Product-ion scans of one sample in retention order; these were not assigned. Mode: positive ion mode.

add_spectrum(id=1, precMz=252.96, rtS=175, x=np.array([234.95, 198.93, 216.93, 236.95, 139.47, 161.68, 187.91, 218.93, 111.44, 200.93, 216.99, 217.94, 180.92, 216.97, 208.92, 148.46, 158.64, 133.92]), rel=np.array([1000, 809, 779, 342, 337, 327, 302, 292, 281, 276, 276, 276, 271, 266, 251, 246, 246, 231]))

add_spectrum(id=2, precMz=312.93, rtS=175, x=np.array([276.90, 258.90, 294.92, 296.92, 239.90, 279.91, 261.91, 295.55, 216.89, 255.86, 248.88, 312.91, 297.86, 158.93, 274.53, 295.92, 206.90, 168.92]), rel=np.array([1000, 512, 512, 473, 275, 261, 256, 256, 242, 242, 237, 237, 232, 227, 227, 227, 217, 213]))

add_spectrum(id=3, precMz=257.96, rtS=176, x=np.array([234.95, 217.93, 231.54, 216.93, 140.92, 160.91, 209.94, 236.95, 200.93, 172.97, 218.95, 254.94, 184.91, 210.93, 155.92, 168.92, 202.92, 198.92]), rel=np.array([1000, 542, 523, 504, 495, 486, 459, 459, 449, 422, 413, 413, 385, 385, 376, 367, 367, 339]))

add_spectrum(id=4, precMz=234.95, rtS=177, x=np.array([234.95, 198.93, 216.94, 208.93, 180.92, 148.95, 193.96, 210.95, 193.12, 88.14, 104.96, 120.95, 107.66, 150.91, 162.03, 183.91, 191.95, 158.92]), rel=np.array([1000, 471, 332, 241, 230, 201, 177, 171, 155, 152, 150, 147, 142, 142, 142, 142, 139, 136]))

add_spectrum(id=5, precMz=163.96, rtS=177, x=np.array([115.97, 88.96, 116.93, 107.47, 125.47, 133.98, 151.99, 106.96, 116.47, 142.99, 163.97, 124.98, 98.99, 120.95, 122.94, 143.48, 118.74, 134.94]), rel=np.array([1000, 662, 584, 508, 446, 446, 446, 423, 400, 392, 385, 377, 362, 338, 315, 285, 277, 261]))

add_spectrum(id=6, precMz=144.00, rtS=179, x=np.array([133.98, 134.94, 88.95, 106.97, 116.96, 134.98, 134.96, 97.96, 116.93, 120.94, 124.97, 134.07, 116.55, 117.94, 116.00, 120.96, 130.71, 101.97]), rel=np.array([1000, 805, 680, 500, 477, 445, 422, 391, 383, 383, 367, 336, 297, 281, 258, 219, 195, 156]))

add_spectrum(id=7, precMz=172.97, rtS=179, x=np.array([156.96, 138.96, 152.96, 116.93, 115.97, 111.39, 97.96, 125.97, 124.97, 136.95, 95.09, 157.96, 134.98, 130.01, 71.19, 131.46, 154.96, 161.74]), rel=np.array([1000, 485, 392, 387, 338, 314, 299, 294, 284, 265, 255, 255, 235, 225, 221, 221, 211, 211]))

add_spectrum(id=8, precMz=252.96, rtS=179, x=np.array([198.93, 234.95, 216.93, 252.96, 199.93, 75.21, 176.90, 185.91, 103.89, 140.92, 189.09, 235.00, 220.91, 132.90, 231.44, 120.95, 156.41, 218.94]), rel=np.array([1000, 574, 236, 223, 195, 156, 154, 154, 146, 146, 146, 141, 136, 131, 128, 126, 126, 126]))

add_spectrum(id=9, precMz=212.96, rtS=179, x=np.array([142.99, 106.96, 134.99, 145.95, 133.98, 116.47, 143.98, 46.74, 97.96, 125.47, 165.50, 194.91, 116.97, 163.96, 115.97, 107.46, 168.93, 143.94]), rel=np.array([1000, 752, 593, 566, 549, 513, 513, 504, 504, 496, 487, 451, 442, 434, 425, 407, 407, 389]))

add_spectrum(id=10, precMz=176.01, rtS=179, x=np.array([156.96, 138.96, 161.96, 86.49, 146.97, 149.09, 106.96, 116.91, 122.95, 116.93, 140.96, 138.86, 106.99, 120.99, 130.43, 169.91, 120.94, 158.97]), rel=np.array([1000, 553, 320, 283, 247, 237, 233, 228, 224, 210, 210, 205, 201, 201, 201, 201, 192, 187]))

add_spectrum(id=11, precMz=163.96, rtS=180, x=np.array([97.96, 124.97, 118.94, 163.97, 133.98, 115.97, 147.97, 164.03, 45.42, 134.94, 128.05, 145.95, 106.97, 89.45, 88.78, 139.99, 156.95, 116.94]), rel=np.array([1000, 796, 629, 602, 565, 528, 472, 444, 435, 426, 389, 389, 380, 352, 315, 315, 157, 148]))

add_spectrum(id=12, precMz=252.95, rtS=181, x=np.array([234.95, 198.93, 216.94, 180.92, 252.95, 158.93, 200.96, 239.89, 58.99, 170.34, 136.95, 172.55, 235.05, 178.92, 215.78, 71.07, 159.03, 174.99]), rel=np.array([1000, 479, 446, 298, 250, 175, 172, 160, 154, 154, 148, 148, 145, 142, 142, 139, 139, 135]))

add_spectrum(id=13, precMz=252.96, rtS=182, x=np.array([234.95, 198.93, 216.93, 133.92, 237.95, 235.94, 249.94, 131.98, 54.55, 120.95, 180.92, 200.93, 217.94, 77.55, 173.94, 198.24, 209.84, 156.97]), rel=np.array([1000, 623, 361, 201, 171, 160, 158, 155, 152, 150, 150, 147, 147, 144, 144, 142, 139, 136]))

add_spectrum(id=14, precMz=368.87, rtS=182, x=np.array([193.94, 352.86, 184.95, 339.39, 286.93, 303.43, 354.89, 171.17, 256.88, 267.95, 305.85, 318.86, 236.93, 316.79, 267.40, 313.16, 274.83, 166.92]), rel=np.array([1000, 623, 602, 551, 521, 500, 449, 439, 439, 439, 377, 357, 337, 326, 306, 245, 153, 112]))

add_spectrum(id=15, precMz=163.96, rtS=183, x=np.array([124.98, 120.43, 116.94, 118.94, 154.96, 53.49, 106.96, 163.96, 132.97, 143.99, 132.95, 94.05, 142.98, 140.95, 107.96, 122.16, 79.62]), rel=np.array([1000, 533, 484, 475, 451, 443, 434, 418, 402, 402, 385, 369, 353, 295, 238, 148, 41]))

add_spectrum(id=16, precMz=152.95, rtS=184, x=np.array([116.93, 152.95, 121.06, 95.10, 62.38, 136.95]), rel=np.array([1000, 282, 266, 245, 165, 133]))

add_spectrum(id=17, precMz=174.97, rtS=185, x=np.array([174.97, 157.96, 156.97, 124.98, 138.96, 138.99, 123.61, 112.28, 97.96, 152.95, 167.95, 163.96, 57.09, 59.40, 133.98, 158.96, 119.44, 102.04]), rel=np.array([1000, 584, 546, 508, 497, 406, 373, 297, 292, 292, 276, 270, 265, 260, 260, 254, 249, 238]))

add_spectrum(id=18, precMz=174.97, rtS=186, x=np.array([138.95, 174.97, 156.96, 140.96, 124.99, 133.98, 166.72, 84.74, 162.96, 97.96, 98.46, 124.97, 165.97, 127.94, 134.49, 136.95, 137.94, 154.96]), rel=np.array([1000, 746, 566, 487, 469, 307, 254, 250, 250, 246, 246, 246, 237, 232, 232, 232, 224, 215]))

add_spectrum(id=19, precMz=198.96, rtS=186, x=np.array([156.97, 158.97, 122.95, 138.95, 174.97, 140.96, 194.91, 189.08, 117.93, 166.98, 61.49, 137.50, 105.94, 175.97, 176.89, 176.99, 191.94, 142.99]), rel=np.array([1000, 803, 660, 646, 551, 503, 435, 388, 347, 340, 333, 326, 306, 306, 306, 306, 299, 286]))

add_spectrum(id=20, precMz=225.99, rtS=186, x=np.array([138.97, 174.98, 120.96, 175.01, 200.94, 99.27, 185.07, 213.93, 56.20, 184.97, 173.10, 156.97, 104.96, 127.04, 47.63, 58.03, 157.00, 63.64]), rel=np.array([1000, 719, 686, 438, 430, 421, 380, 380, 372, 364, 347, 331, 322, 314, 298, 298, 289, 273]))

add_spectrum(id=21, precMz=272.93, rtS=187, x=np.array([234.95, 216.94, 199.94, 180.93, 213.41, 65.26, 242.91, 115.97, 94.32, 252.97, 230.92, 191.95, 224.91, 198.93, 233.89, 235.95, 199.06, 112.92]), rel=np.array([1000, 389, 342, 316, 300, 295, 295, 279, 253, 242, 237, 232, 232, 221, 221, 221, 216, 211]))

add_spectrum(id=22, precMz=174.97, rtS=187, x=np.array([156.96, 174.97, 120.95, 137.96, 158.97, 140.95, 137.95, 124.97, 134.94, 104.94, 173.00, 92.81, 97.96, 142.98, 115.97, 138.95, 164.98, 64.10]), rel=np.array([1000, 531, 354, 354, 354, 344, 335, 321, 306, 302, 282, 273, 258, 244, 239, 234, 234, 230]))

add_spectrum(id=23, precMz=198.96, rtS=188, x=np.array([138.96, 174.98, 120.96, 156.97, 134.94, 152.95, 140.96, 158.97, 192.99, 175.97, 122.95, 176.98, 47.34, 176.38, 100.77, 160.91, 165.62, 100.39]), rel=np.array([1000, 753, 527, 517, 505, 494, 467, 461, 428, 417, 401, 368, 330, 330, 324, 308, 302, 297]))

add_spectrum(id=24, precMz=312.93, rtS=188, x=np.array([258.89, 263.90, 294.92, 258.92, 162.10, 259.91, 276.91, 244.34, 286.92, 247.40, 112.75, 252.87, 224.94, 226.93, 210.89, 214.93, 253.92, 283.91]), rel=np.array([1000, 545, 497, 455, 392, 392, 392, 385, 371, 357, 336, 322, 315, 315, 301, 301, 301, 301]))

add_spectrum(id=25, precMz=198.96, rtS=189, x=np.array([174.98, 156.97, 176.98, 120.95, 134.94, 122.95, 138.96, 158.97, 140.96, 115.98, 100.87, 114.13, 120.97, 193.99, 157.97, 192.96, 120.93, 157.97]), rel=np.array([1000, 868, 843, 566, 456, 428, 412, 409, 406, 204, 198, 192, 189, 182, 176, 173, 170, 167]))

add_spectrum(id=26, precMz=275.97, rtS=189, x=np.array([234.95, 216.94, 186.93, 261.93, 252.97, 198.94, 183.91, 165.90, 200.94, 159.01, 198.97, 199.05, 196.94, 208.92, 133.92, 152.95, 212.94, 91.42]), rel=np.array([1000, 977, 626, 504, 450, 443, 420, 397, 397, 382, 374, 374, 366, 359, 351, 351, 351, 336]))

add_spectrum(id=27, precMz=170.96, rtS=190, x=np.array([116.93, 134.94, 124.99, 142.98, 88.95, 98.45, 115.97, 163.96, 138.95, 128.44, 152.95, 118.93, 136.94, 59.64, 136.84, 162.44]), rel=np.array([1000, 715, 561, 543, 448, 448, 448, 440, 396, 388, 379, 371, 250, 216, 181, 103]))

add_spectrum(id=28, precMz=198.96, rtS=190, x=np.array([156.96, 138.95, 174.98, 137.96, 136.94, 159.00, 120.96, 145.96, 152.95, 60.29, 176.98, 132.07, 140.95, 113.96, 158.97, 45.60, 129.03, 139.94]), rel=np.array([1000, 813, 813, 439, 417, 403, 381, 367, 367, 353, 338, 324, 324, 317, 317, 309, 309, 309]))

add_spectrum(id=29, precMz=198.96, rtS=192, x=np.array([174.97, 156.96, 158.97, 116.93, 138.95, 157.96, 176.98, 50.85, 120.95, 122.95, 155.97, 151.95, 192.99, 154.95, 175.97, 106.99, 152.96, 122.46]), rel=np.array([1000, 776, 630, 448, 438, 406, 385, 354, 339, 318, 312, 297, 276, 266, 260, 255, 255, 245]))

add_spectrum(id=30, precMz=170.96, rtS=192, x=np.array([142.99, 124.98, 142.25, 134.95, 97.96, 135.94, 144.43, 106.96, 68.85, 120.92, 138.94, 145.14, 156.95, 170.96, 130.00, 116.94, 134.28, 143.73]), rel=np.array([1000, 645, 600, 567, 522, 478, 467, 456, 444, 444, 422, 367, 367, 333, 278, 178, 144, 122]))

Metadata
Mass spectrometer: maXis
Study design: Fractions of extracts from 39 marine-derived actinomycete bacterial strains were analysed by LC-MS for natural product discovery. Solvent blanks are interspersed between samples. No experimental comparison is designed.
Run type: blank
Dataset: ICBG Stuffs Upload
